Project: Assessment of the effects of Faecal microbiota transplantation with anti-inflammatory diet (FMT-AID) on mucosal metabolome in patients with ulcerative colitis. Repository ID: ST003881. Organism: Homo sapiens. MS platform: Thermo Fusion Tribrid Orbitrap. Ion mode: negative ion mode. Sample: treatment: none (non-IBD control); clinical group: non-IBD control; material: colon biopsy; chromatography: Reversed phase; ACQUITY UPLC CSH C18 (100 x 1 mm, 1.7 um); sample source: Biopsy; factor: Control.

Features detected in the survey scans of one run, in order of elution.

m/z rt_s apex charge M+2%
247.0647 523 8.0e3 - -
186.9295 523 7.7e3 - -
174.9605 523 7.6e3 - -
196.9219 523 7.5e3 - -
136.0402 523 6.8e3 - -
442.8941 523 6.6e3 - -
83.9307 523 5.7e3 - -
197.9633 523 5.5e3 - -
287.0408 524 4.4e4 - -
514.8935 524 2.6e4 - -
300.9023 524 1.4e4 - -
187.0400 524 1.2e4 - -
230.9916 524 9.2e3 - -
224.9994 524 7.7e3 - -
203.9950 524 6.8e3 - -
208.9216 524 6.4e3 - -
271.1553 524 6.4e3 - -
85.0293 524 6.4e3 - -
121.9439 524 5.5e3 - -
446.9060 526 4.1e4 - -
246.0750 526 3.4e4 - -
173.5386 526 3.4e4 - -
257.0491 526 2.5e4 - -
452.9230 526 2.1e4 - -
233.0573 526 1.8e4 - -
322.8869 526 1.7e4 - -
262.9119 526 1.5e4 - -
207.0662 526 1.4e4 - -
230.9901 526 1.3e4 - -
257.1396 526 1.2e4 - -
343.2128 526 1.2e4 - -
240.0751 526 1.2e4 - -
349.9068 526 1.1e4 - -
267.5457 526 1.1e4 - -
240.9288 526 8.7e3 - -
362.9411 526 7.4e3 - -
392.8698 526 6.4e3 - -
395.1632 528 1.0e5 - -
190.9284 528 9.8e4 - -
90.9937 528 4.0e4 - -
329.1760 528 3.7e4 - -
372.9016 528 3.2e4 - -
91.0127 528 3.2e4 - -
294.9539 528 1.8e4 - -
394.8910 528 1.6e4 - -
299.9193 528 1.5e4 - -
330.8993 528 1.4e4 - -
112.9718 528 1.1e4 - -
100.9221 528 8.0e3 - -
211.0612 528 7.2e3 - -
327.9214 528 7.2e3 - -
316.9480 530 9.1e4 - -
371.2440 530 6.5e4 - -
102.9566 530 6.1e4 - -
265.1083 530 2.4e4 - -
298.9845 530 2.3e4 - -
223.0959 530 2.3e4 - -
132.9483 530 1.2e4 - -
145.9416 530 1.1e4 - -
207.9676 530 8.6e3 - -
246.9366 530 8.0e3 - -
234.9119 530 6.8e3 - -
324.8825 530 6.7e3 - -
113.9261 532 5.7e4 - -
213.1133 532 5.2e4 - -
194.9243 532 4.1e4 - -
384.9356 532 3.7e4 - -
387.2391 532 3.0e4 - -
189.9316 532 2.4e4 - -
508.8766 532 1.8e4 - -
231.9966 532 1.6e4 - -
271.1090 532 1.4e4 - -
328.8897 532 1.2e4 - -
237.0769 532 9.2e3 - -
259.0102 532 9.1e3 - -
248.0725 532 8.0e3 - -
420.9069 532 7.0e3 - -
294.9860 533 1.2e5 - -
260.9164 533 4.0e4 - -
328.9039 533 3.1e4 - -
143.0712 533 2.2e4 - -
429.2131 533 9.3e3 - -
134.9217 533 8.7e3 - -
71.0136 533 6.7e3 - -
248.9804 535 9.4e4 - -
421.1871 535 4.6e4 - -
91.0131 535 2.6e4 - -
541.2657 535 2.2e4 - -
213.9639 535 1.1e4 - -
266.9193 535 9.4e3 - -
104.9288 535 7.7e3 - -
152.0433 535 7.0e3 - -
243.1603 535 6.0e3 - -
223.0977 537 8.0e4 - -
385.1870 537 5.6e4 - -
128.9496 537 5.4e4 - -
239.1290 537 3.8e4 - -
231.0515 537 3.5e4 - -
117.9189 537 3.4e4 - -
389.1972 537 3.1e4 - -
